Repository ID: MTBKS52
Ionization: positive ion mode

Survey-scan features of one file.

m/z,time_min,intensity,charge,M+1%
229.135,11.53,5.1e0,-,-
178.998,11.53,7.1e0,-,-
171.996,11.54,8.3e0,-,-
115.966,11.56,2.6e1,-,-
144.983,11.56,4.1e0,-,-
580.262,11.57,1.3e1,-,-
114.969,11.57,5.4e0,-,-
130.968,11.58,2.4e1,-,-
165.993,11.58,1.0e1,-,-
507.277,11.59,1.3e1,-,-
633.191,11.59,1.1e1,-,-
480.310,11.59,1.1e1,-,-
142.991,11.59,9.1e0,-,-
284.928,11.59,7.1e0,-,-
650.227,11.60,9.1e0,-,-
497.323,11.60,9.1e0,-,-
632.194,11.60,5.1e0,-,-
409.209,11.60,3.0e0,-,-
140.996,11.62,1.9e1,-,-
487.242,11.63,3.8e1,-,-
333.245,11.64,3.0e1,-,-
469.235,11.64,2.0e1,-,-
112.962,11.64,9.1e0,-,-
223.992,11.64,1.1e1,-,-
101.015,11.64,7.1e0,-,-
114.017,11.64,6.1e0,-,-
100.510,11.65,4.1e1,-,-
159.972,11.65,1.4e1,-,-
412.211,11.65,1.1e1,-,-
619.290,11.65,1.0e1,-,-
139.988,11.66,3.3e1,-,-
115.967,11.66,2.2e1,-,-
507.275,11.66,2.1e1,-,-
533.365,11.67,8.1e0,-,-
186.961,11.68,3.3e1,-,-
537.307,11.68,2.7e1,-,-
113.017,11.68,2.5e1,-,-
109.520,11.68,5.1e0,-,-
143.962,11.69,3.4e1,-,-
154.994,11.70,2.0e1,-,-
287.123,11.70,7.1e0,-,-
285.914,11.70,3.0e0,-,-
128.956,11.72,2.9e1,-,-
496.347,11.72,2.7e1,-,-
196.002,11.73,7.1e0,-,-
110.518,11.73,5.1e0,-,-
532.347,11.74,2.0e1,-,-
223.995,11.74,1.2e1,-,-
243.890,11.74,1.1e1,-,-
452.244,11.74,7.1e0,-,-
117.966,11.75,1.1e1,-,-
114.975,11.75,6.1e0,-,-
471.256,11.75,1.0e1,-,-
139.989,11.76,3.0e1,-,-
125.966,11.76,8.1e0,-,-
112.517,11.77,1.8e1,-,-
112.966,11.77,1.1e1,-,-
124.957,11.77,8.9e0,-,-
188.972,11.77,3.0e0,-,-
637.217,11.77,3.0e0,-,-
128.951,11.78,2.0e1,-,-
243.894,11.78,8.8e0,-,-
405.133,11.78,3.0e0,-,-
497.307,11.79,9.1e0,-,-
169.978,11.80,1.3e1,-,-
186.968,11.80,3.9e1,-,-
108.965,11.81,4.1e0,-,-
597.307,11.83,1.4e1,-,-
204.964,11.83,3.0e0,-,-
101.071,11.84,1.7e1,-,-
140.958,11.84,7.1e0,-,-
100.955,11.84,6.1e0,-,-
144.983,11.85,7.1e0,-,-
114.011,11.85,5.1e0,-,-
111.845,11.85,3.0e0,-,-
499.425,11.86,3.0e0,-,-
169.984,11.86,9.1e0,-,-
391.306,11.87,4.1e0,-,-
149.990,11.87,4.1e0,-,-
141.001,11.88,1.8e1,-,-
322.295,11.88,1.3e1,-,-
162.989,11.88,3.0e0,-,-
336.279,11.89,1.8e1,-,-
423.340,11.90,2.2e1,-,-
424.352,11.90,1.9e1,-,-
130.006,11.90,6.1e0,-,-
511.388,11.91,6.1e0,-,-
489.333,11.91,1.8e1,-,-
159.973,11.91,1.5e1,-,-
572.438,11.91,1.1e1,-,-
102.130,11.91,4.1e0,-,-
366.327,11.92,3.7e1,-,-
410.354,11.92,3.5e1,-,-
272.890,11.92,3.0e0,-,-
484.385,11.93,4.2e1,-,-
533.352,11.93,9.1e0,-,-
124.961,11.93,5.1e0,-,-
143.961,11.94,3.1e1,-,-
467.367,11.94,1.1e1,-,-
131.969,11.94,4.1e0,-,-
139.025,11.94,3.0e0,-,-
153.988,11.95,7.5e0,-,-
157.093,11.95,3.0e0,-,-
396.337,11.96,3.2e1,-,-
241.891,11.96,2.8e1,-,-
112.520,11.96,2.0e1,-,-
117.960,11.96,1.4e1,-,-
196.000,11.96,7.1e0,-,-
127.968,11.96,5.1e0,-,-
142.958,11.96,4.1e0,-,-
354.295,11.96,3.0e0,-,-
143.964,11.97,3.7e1,-,-
459.325,11.97,6.1e0,-,-
165.983,11.97,1.2e1,-,-
114.970,11.97,7.9e0,-,-
533.376,11.98,1.2e1,-,-
101.013,11.98,5.1e0,-,-
287.909,11.98,3.0e0,-,-
650.211,11.99,3.0e0,-,-
110.972,12.00,4.1e0,-,-
128.953,12.01,2.1e1,-,-
241.885,12.01,1.7e1,-,-
380.335,12.02,3.8e1,-,-
141.001,12.02,1.7e1,-,-
199.981,12.02,3.0e0,-,-
109.015,12.02,3.0e0,-,-
459.334,12.02,1.1e1,-,-
403.304,12.02,5.1e0,-,-
147.925,12.02,3.0e0,-,-
111.520,12.03,3.5e1,-,-
410.354,12.03,3.2e1,-,-
484.392,12.04,3.2e1,-,-
111.523,12.04,3.0e1,-,-
455.314,12.04,2.2e1,-,-
110.522,12.04,7.1e0,-,-
445.321,12.05,2.9e1,-,-
433.244,12.06,1.3e1,-,-
273.174,12.06,3.0e0,-,-
140.997,12.07,2.5e1,-,-
223.996,12.07,1.3e1,-,-
142.991,12.07,1.3e1,-,-
130.017,12.07,6.1e0,-,-
178.988,12.07,5.1e0,-,-
114.071,12.07,3.0e0,-,-
357.273,12.08,3.6e1,-,-
380.338,12.08,3.5e1,-,-
597.305,12.08,1.1e1,-,-
101.074,12.08,1.1e1,-,-
101.017,12.08,4.7e0,-,-
454.288,12.08,4.0e1,-,-
156.988,12.08,1.3e1,-,-
596.273,12.08,3.0e0,-,-
128.956,12.09,2.1e1,-,-
112.518,12.09,1.9e1,-,-
322.297,12.09,1.2e1,-,-
117.934,12.09,4.1e0,-,-
425.379,12.09,4.1e0,-,-
455.304,12.10,1.4e1,-,-
158.004,12.10,1.4e1,-,-
102.093,12.10,5.1e0,-,-
439.387,12.10,4.1e0,-,-
224.995,12.10,3.0e0,-,-
352.304,12.11,6.1e0,-,-
108.027,12.11,3.0e0,-,-
117.964,12.12,1.2e1,-,-
109.521,12.12,5.1e0,-,-
115.966,12.13,2.6e1,-,-
130.966,12.13,1.6e1,-,-
393.313,12.13,1.3e1,-,-
433.234,12.13,1.2e1,-,-
350.326,12.13,1.0e1,-,-
244.894,12.13,4.1e0,-,-
366.325,12.13,3.2e1,-,-
241.885,12.13,2.4e1,-,-
349.298,12.13,1.9e1,-,-
322.304,12.13,1.1e1,-,-
143.960,12.15,3.4e1,-,-
157.999,12.15,1.4e1,-,-
111.979,12.15,9.4e0,-,-
114.016,12.15,8.1e0,-,-
295.237,12.15,5.1e0,-,-
371.283,12.16,2.2e1,1,28
100.011,12.16,1.1e1,-,-
381.335,12.16,8.3e0,-,-
542.403,12.16,8.1e0,-,-
128.954,12.17,2.4e1,-,-
108.960,12.17,3.0e0,-,-
109.970,12.18,4.1e0,-,-
113.017,12.19,2.3e1,-,-
484.391,12.19,1.6e1,-,-
454.393,12.19,1.6e1,-,-
127.964,12.19,5.1e0,-,-
141.962,12.19,4.2e1,-,-
171.153,12.19,3.0e0,-,-
440.358,12.20,2.9e1,-,-
144.986,12.20,1.1e1,-,-
205.208,12.20,3.0e0,-,-
401.289,12.21,3.6e1,-,-
110.020,12.21,3.5e1,-,-
410.356,12.21,2.7e1,-,-
165.991,12.21,1.8e1,-,-
101.505,12.21,8.1e0,-,-
441.347,12.22,6.1e0,-,-
472.219,12.22,3.0e0,-,-
379.309,12.23,3.0e1,-,-
137.967,12.23,9.1e0,-,-
102.093,12.23,4.1e0,-,-
366.323,12.24,2.5e1,-,-
327.259,12.24,1.1e1,-,-
112.094,12.24,3.0e0,-,-
102.510,12.24,5.1e0,-,-
349.304,12.25,1.2e1,-,-
102.031,12.25,6.1e0,-,-
372.284,12.25,4.1e0,-,-
537.324,12.25,4.1e0,-,-
113.966,12.26,4.2e1,1,12
454.292,12.26,3.7e1,-,-
117.969,12.26,1.4e1,-,-
100.015,12.27,1.4e1,-,-
205.198,12.27,3.0e0,-,-
128.029,12.27,3.0e0,-,-
296.146,12.28,3.0e0,-,-
186.969,12.29,3.6e1,-,-
101.011,12.29,8.0e0,-,-
114.014,12.30,5.1e0,-,-
102.504,12.30,5.0e0,-,-
128.954,12.31,1.7e1,-,-
109.968,12.31,3.0e0,-,-
124.961,12.32,1.0e1,-,-
137.967,12.32,7.5e0,-,-
424.363,12.32,7.1e0,-,-
480.313,12.33,1.9e1,-,-
130.963,12.33,1.1e1,-,-
153.960,12.33,8.1e0,-,-
161.974,12.33,5.1e0,-,-
128.957,12.34,2.0e1,-,-
335.259,12.34,1.0e1,-,-
580.296,12.35,7.1e0,-,-
183.962,12.35,4.2e0,-,-
142.990,12.36,1.5e1,-,-
102.010,12.36,3.0e0,-,-
184.989,12.37,4.2e1,-,-
112.516,12.37,1.8e1,-,-
149.954,12.37,5.6e0,-,-
109.520,12.37,5.1e0,-,-
100.962,12.37,4.1e0,-,-
185.984,12.37,3.0e0,-,-
143.961,12.38,3.9e1,-,-
327.252,12.38,5.1e0,-,-
167.983,12.38,4.6e0,-,-
113.516,12.38,4.1e0,-,-
101.071,12.40,1.5e1,-,-
102.512,12.41,7.4e0,-,-
437.335,12.41,6.7e0,-,-
451.386,12.41,3.0e0,-,-
140.996,12.42,2.5e1,-,-
100.015,12.42,1.1e1,-,-
143.963,12.43,3.8e1,-,-
243.888,12.43,1.8e1,-,-
111.982,12.43,9.2e0,-,-
125.965,12.43,8.4e0,-,-
143.038,12.43,3.0e0,-,-
241.885,12.45,2.5e1,-,-
114.015,12.45,9.1e0,-,-
540.427,12.45,4.1e0,-,-
113.965,12.46,3.3e1,-,-
113.015,12.46,2.4e1,-,-
112.519,12.46,2.4e1,-,-
182.195,12.46,5.1e0,-,-
525.307,12.46,3.0e0,-,-
149.029,12.46,1.8e1,-,-
165.993,12.46,1.7e1,-,-
415.212,12.46,6.1e0,-,-
101.510,12.47,1.6e1,-,-
158.000,12.47,1.3e1,-,-
313.907,12.47,9.1e0,-,-
124.965,12.47,9.1e0,-,-
112.957,12.47,5.1e0,-,-
111.583,12.47,3.0e0,-,-
486.144,12.48,3.0e0,-,-
149.954,12.51,7.1e0,-,-
289.906,12.51,4.1e0,-,-
114.961,12.52,4.1e0,-,-
113.520,12.52,3.1e0,-,-
100.954,12.52,3.0e0,-,-
149.024,12.52,2.1e1,-,-
145.959,12.52,1.9e1,-,-
512.410,12.52,1.5e1,-,-
284.913,12.52,8.1e0,-,-
285.900,12.52,4.1e0,-,-
112.966,12.53,6.1e0,-,-
112.092,12.53,4.1e0,-,-
184.985,12.54,4.1e1,-,-
100.013,12.54,1.8e1,-,-
183.968,12.54,6.3e0,-,-
112.978,12.54,5.1e0,-,-
182.970,12.55,2.9e1,-,-
125.968,12.55,1.1e1,-,-
101.510,12.55,9.5e0,-,-
114.076,12.55,4.1e0,-,-
101.007,12.56,1.1e1,-,-
451.363,12.56,8.1e0,-,-
143.961,12.57,3.4e1,-,-
101.071,12.57,1.5e1,-,-
165.987,12.57,1.5e1,-,-
110.957,12.58,4.1e0,-,-
103.957,12.58,3.0e0,-,-
223.989,12.59,2.1e1,-,-
110.520,12.60,5.3e0,-,-
295.904,12.60,5.1e0,-,-
102.506,12.61,7.1e0,-,-
176.970,12.61,3.0e0,-,-
111.672,12.61,3.0e0,-,-
243.893,12.62,2.0e1,-,-
142.991,12.62,1.7e1,-,-
144.985,12.62,7.5e0,-,-
286.909,12.62,6.1e0,-,-
126.977,12.62,4.5e0,-,-
512.415,12.63,1.6e1,-,-
111.983,12.63,9.9e0,-,-
113.257,12.63,3.0e0,-,-
245.873,12.63,6.3e0,-,-
454.378,12.63,3.0e0,-,-
473.356,12.64,1.5e1,-,-
101.962,12.64,4.1e0,-,-
128.953,12.65,2.2e1,-,-
213.879,12.65,3.0e0,-,-
674.622,12.65,3.0e0,-,-
130.970,12.66,1.3e1,-,-
114.012,12.66,6.1e0,-,-
149.023,12.67,1.9e1,-,-
101.074,12.67,1.7e1,-,-
178.992,12.67,7.1e0,-,-
452.392,12.67,6.1e0,-,-
145.957,12.68,1.5e1,-,-
142.996,12.68,1.3e1,-,-
188.984,12.68,6.1e0,-,-
556.440,12.68,6.1e0,-,-
140.996,12.68,3.1e1,-,-
509.296,12.68,1.4e1,-,-
424.366,12.68,8.1e0,-,-
109.523,12.68,7.1e0,-,-
371.323,12.68,6.1e0,-,-
116.967,12.68,3.0e0,-,-
468.393,12.69,1.8e1,-,-
124.969,12.70,6.1e0,-,-
109.017,12.70,4.1e0,-,-
130.965,12.71,1.8e1,-,-
159.976,12.71,8.1e0,-,-
110.519,12.71,7.1e0,-,-
179.993,12.71,3.0e0,-,-
108.964,12.72,6.1e0,-,-
101.070,12.73,1.0e1,-,-
101.008,12.73,8.1e0,-,-
113.517,12.73,4.1e0,-,-
673.636,12.73,3.0e0,-,-
109.107,12.73,3.0e0,-,-
520.365,12.73,3.5e0,-,-
129.956,12.74,4.0e0,-,-
429.328,12.75,2.8e1,-,-
145.958,12.75,1.8e1,-,-
171.991,12.75,6.1e0,-,-
340.354,12.76,1.7e1,-,-
101.508,12.76,1.1e1,-,-
183.958,12.76,6.3e0,-,-
114.079,12.76,6.1e0,-,-
243.889,12.77,2.2e1,-,-
223.993,12.77,2.2e1,-,-
130.012,12.77,8.1e0,-,-
291.901,12.77,3.0e0,-,-
113.967,12.78,3.3e1,-,-
126.967,12.78,7.4e0,-,-
256.931,12.78,7.1e0,-,-
100.956,12.78,7.1e0,-,-
114.015,12.78,6.1e0,-,-
145.955,12.79,1.9e1,-,-
111.979,12.79,1.0e1,-,-
291.901,12.79,3.0e0,-,-
182.967,12.80,3.2e1,-,-
165.985,12.80,1.5e1,-,-
114.018,12.80,9.1e0,-,-
101.966,12.81,4.1e0,-,-
415.235,12.81,3.0e0,-,-
141.959,12.82,3.8e1,-,-
491.282,12.82,1.2e1,-,-
127.961,12.82,4.1e0,-,-
385.290,12.83,2.3e1,-,-
103.958,12.83,4.1e0,-,-
140.997,12.84,3.0e1,-,-
101.072,12.84,1.6e1,-,-
531.257,12.84,6.1e0,-,-
154.975,12.84,2.6e1,-,-
142.992,12.84,1.8e1,-,-
509.279,12.84,1.3e1,-,-
158.002,12.84,8.9e0,-,-
138.982,12.84,8.1e0,-,-
337.273,12.85,3.4e1,-,-
282.916,12.85,1.1e1,-,-
109.970,12.85,3.0e0,-,-
165.989,12.86,1.5e1,-,-
